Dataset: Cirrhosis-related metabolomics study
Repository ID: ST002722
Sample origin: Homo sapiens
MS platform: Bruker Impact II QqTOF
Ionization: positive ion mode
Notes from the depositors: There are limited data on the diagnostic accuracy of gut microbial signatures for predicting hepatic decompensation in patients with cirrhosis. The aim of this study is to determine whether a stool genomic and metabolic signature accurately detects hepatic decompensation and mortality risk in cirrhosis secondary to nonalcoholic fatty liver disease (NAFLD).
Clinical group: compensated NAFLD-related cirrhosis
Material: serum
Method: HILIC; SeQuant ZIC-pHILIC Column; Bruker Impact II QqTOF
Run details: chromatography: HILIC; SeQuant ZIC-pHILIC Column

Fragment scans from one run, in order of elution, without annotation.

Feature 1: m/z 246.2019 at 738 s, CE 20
88.0753, 373
228.1976, 298
246.2045, 1000

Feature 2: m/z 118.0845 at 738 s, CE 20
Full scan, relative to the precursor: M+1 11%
118.0869, 1000

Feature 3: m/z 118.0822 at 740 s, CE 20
118.0868, 1000

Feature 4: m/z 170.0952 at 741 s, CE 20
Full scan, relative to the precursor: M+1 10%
83.0605, 260
95.0597, 130
96.0681, 365
109.0769, 259
124.0875, 1000
170.0927, 275

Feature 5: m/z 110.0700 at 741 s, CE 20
83.0607, 1000

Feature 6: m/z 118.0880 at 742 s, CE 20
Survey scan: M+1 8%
118.0859, 1000

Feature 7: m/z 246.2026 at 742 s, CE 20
88.0761, 346
246.2063, 1000

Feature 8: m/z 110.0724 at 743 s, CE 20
83.0601, 1000
110.0717, 997

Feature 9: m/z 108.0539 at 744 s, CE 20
83.0608, 1000

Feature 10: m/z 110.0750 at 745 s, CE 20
83.0601, 1000

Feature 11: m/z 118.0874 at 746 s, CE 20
118.0870, 1000

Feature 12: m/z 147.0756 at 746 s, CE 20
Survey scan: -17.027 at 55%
84.0444, 1000

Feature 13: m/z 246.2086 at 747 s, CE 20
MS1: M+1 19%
88.0759, 283
246.2052, 1000

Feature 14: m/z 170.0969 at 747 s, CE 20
83.0607, 225
96.0688, 429
97.0764, 177
109.0766, 300
124.0876, 1000
170.0932, 187

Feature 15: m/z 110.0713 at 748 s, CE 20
82.0527, 1000

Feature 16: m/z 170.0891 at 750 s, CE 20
83.0607, 215
96.0680, 592
109.0767, 259
124.0876, 1000

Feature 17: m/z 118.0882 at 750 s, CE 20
118.0867, 1000

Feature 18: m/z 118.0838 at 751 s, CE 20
118.0866, 1000

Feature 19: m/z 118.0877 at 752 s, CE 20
72.0811, 299
118.0862, 1000

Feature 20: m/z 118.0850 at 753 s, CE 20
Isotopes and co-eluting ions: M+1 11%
118.0868, 1000

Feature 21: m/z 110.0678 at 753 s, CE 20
82.0526, 980
83.0599, 1000

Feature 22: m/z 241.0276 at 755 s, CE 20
74.0060, 430
74.0239, 688
120.0122, 946
122.0277, 438
151.9837, 1000

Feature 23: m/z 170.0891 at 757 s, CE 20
83.0604, 163
96.0680, 570
109.0765, 336
124.0877, 1000

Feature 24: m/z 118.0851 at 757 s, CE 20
118.0865, 1000

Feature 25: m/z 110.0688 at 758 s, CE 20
83.0612, 1000

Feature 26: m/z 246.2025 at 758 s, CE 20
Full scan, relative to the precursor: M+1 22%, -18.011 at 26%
228.1971, 198
246.2063, 1000

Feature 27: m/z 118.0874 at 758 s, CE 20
118.0869, 1000

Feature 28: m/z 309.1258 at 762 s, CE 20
130.0505, 265
273.1082, 451
291.1176, 198
295.1678, 1000

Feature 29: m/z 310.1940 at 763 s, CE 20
295.1687, 1000
296.1725, 187

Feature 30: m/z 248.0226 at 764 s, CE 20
116.0009, 296
133.0282, 471
246.2058, 1000

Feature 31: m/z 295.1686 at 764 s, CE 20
295.1684, 1000

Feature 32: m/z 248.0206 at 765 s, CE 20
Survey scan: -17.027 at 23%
88.0764, 269
116.0020, 475
133.0276, 983
246.2064, 1000

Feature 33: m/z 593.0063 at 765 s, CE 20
133.0288, 638
248.0213, 1000
363.0152, 825

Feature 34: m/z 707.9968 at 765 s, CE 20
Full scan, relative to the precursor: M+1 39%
133.0281, 461
248.0216, 1000
363.0141, 876
478.0091, 985

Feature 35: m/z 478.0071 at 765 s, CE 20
133.0281, 1000
248.0215, 589

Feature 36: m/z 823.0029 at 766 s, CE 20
133.0282, 657
248.0236, 880
478.0091, 920
593.0063, 1000

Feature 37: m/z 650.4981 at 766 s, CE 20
133.0278, 1000
248.0209, 822
478.0104, 526
593.0012, 538

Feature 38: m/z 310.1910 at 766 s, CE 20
223.1110, 38
295.1679, 1000
296.1721, 186

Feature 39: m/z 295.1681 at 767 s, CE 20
295.1658, 1000

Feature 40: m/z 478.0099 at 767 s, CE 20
133.0286, 1000
248.0203, 513

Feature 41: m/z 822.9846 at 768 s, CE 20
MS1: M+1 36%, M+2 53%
133.0277, 657
248.0197, 847
363.0158, 735
478.0107, 672
593.0072, 1000

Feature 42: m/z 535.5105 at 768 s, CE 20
133.0282, 1000
248.0209, 839

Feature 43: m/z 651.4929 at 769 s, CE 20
133.0284, 1000
248.0214, 626
478.0068, 338

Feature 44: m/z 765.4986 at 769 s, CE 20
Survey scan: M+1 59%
133.0273, 792
535.5084, 1000
593.0035, 837

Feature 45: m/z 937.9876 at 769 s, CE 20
478.0095, 457
593.0074, 1000
594.9898, 264
707.9940, 872

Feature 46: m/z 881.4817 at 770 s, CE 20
535.5103, 1000

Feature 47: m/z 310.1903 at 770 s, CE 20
223.1106, 42
295.1692, 1000
296.1717, 251

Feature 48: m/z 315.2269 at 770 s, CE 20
93.0708, 522
193.1227, 944
299.2007, 438
313.2153, 1000

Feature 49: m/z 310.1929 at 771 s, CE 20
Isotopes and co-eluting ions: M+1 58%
223.1114, 47
295.1687, 1000
296.1710, 170

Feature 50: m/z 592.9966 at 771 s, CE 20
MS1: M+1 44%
133.0294, 455
230.9945, 210
248.0198, 1000
363.0151, 770

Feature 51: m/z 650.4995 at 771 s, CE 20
133.0291, 1000

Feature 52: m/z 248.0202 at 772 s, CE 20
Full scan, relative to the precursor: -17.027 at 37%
88.0758, 196
116.0016, 491
133.0284, 1000
246.2059, 785

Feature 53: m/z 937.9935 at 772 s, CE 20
478.0062, 536
593.0072, 982
707.9960, 1000

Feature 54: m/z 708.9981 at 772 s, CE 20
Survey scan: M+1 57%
133.0279, 557
248.0198, 850
363.0176, 996
478.0104, 1000

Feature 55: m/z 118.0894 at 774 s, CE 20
118.0866, 1000

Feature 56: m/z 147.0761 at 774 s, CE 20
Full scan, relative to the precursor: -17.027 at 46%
84.0446, 1000

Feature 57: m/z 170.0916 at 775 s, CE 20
124.0876, 1000

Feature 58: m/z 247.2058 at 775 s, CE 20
88.0753, 520
133.0295, 1000

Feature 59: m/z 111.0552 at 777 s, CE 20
82.0526, 1000

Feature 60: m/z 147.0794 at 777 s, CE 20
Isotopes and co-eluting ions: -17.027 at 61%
84.0438, 1000

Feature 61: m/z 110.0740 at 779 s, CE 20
82.0520, 888
83.0592, 1000

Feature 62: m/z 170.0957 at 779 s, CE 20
96.0677, 503
109.0762, 392
124.0878, 1000
170.0941, 760

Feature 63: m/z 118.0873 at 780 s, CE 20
118.0868, 1000

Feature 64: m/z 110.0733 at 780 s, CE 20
82.0526, 1000
83.0600, 682
110.0702, 556

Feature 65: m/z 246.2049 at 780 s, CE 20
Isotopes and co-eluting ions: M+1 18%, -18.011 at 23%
88.0761, 175
246.2069, 1000

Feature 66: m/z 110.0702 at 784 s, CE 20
82.0519, 1000

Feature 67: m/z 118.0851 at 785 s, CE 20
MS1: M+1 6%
118.0868, 1000

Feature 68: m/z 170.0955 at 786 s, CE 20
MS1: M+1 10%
96.0678, 742
109.0760, 389
124.0884, 1000
170.0932, 725

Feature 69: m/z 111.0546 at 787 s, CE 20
82.0536, 1000

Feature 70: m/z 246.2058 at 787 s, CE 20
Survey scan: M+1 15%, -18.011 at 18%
228.1982, 217
246.2066, 1000

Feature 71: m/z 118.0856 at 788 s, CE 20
72.0807, 234
118.0869, 1000

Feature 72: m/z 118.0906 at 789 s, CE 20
118.0866, 1000

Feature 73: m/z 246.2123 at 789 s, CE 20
70.0648, 795
88.0755, 1000

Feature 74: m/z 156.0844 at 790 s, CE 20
81.0445, 34
82.0528, 114
83.0605, 198
93.0445, 118
95.0601, 93
110.0715, 1000
111.0743, 58

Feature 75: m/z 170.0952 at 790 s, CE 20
96.0682, 678
97.0758, 315
109.0758, 370
124.0874, 1000
170.0938, 285

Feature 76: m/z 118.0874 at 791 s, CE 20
118.0868, 1000

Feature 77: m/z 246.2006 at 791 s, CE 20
88.0759, 1000

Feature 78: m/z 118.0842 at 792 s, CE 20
118.0872, 1000

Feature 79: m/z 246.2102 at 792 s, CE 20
88.0753, 307
246.2073, 1000

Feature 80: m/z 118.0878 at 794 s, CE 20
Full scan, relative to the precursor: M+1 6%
118.0867, 1000

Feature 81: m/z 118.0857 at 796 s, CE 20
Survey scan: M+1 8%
118.0868, 1000

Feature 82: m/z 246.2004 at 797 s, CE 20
70.0650, 1000

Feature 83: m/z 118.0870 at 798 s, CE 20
118.0873, 1000

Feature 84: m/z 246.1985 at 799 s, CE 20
88.0752, 1000

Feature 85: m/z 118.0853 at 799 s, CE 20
118.0867, 1000

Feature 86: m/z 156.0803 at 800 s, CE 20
82.0527, 103
83.0604, 206
93.0449, 140
95.0601, 92
98.9753, 35
110.0716, 1000
111.0744, 71
156.0780, 84

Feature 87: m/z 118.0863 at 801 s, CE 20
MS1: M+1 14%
118.0874, 1000

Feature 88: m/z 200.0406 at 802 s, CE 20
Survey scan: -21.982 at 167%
98.9753, 1000

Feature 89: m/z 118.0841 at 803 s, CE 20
118.0867, 1000

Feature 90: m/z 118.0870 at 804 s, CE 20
118.0867, 1000

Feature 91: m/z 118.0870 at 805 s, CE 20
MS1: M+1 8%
118.0866, 1000
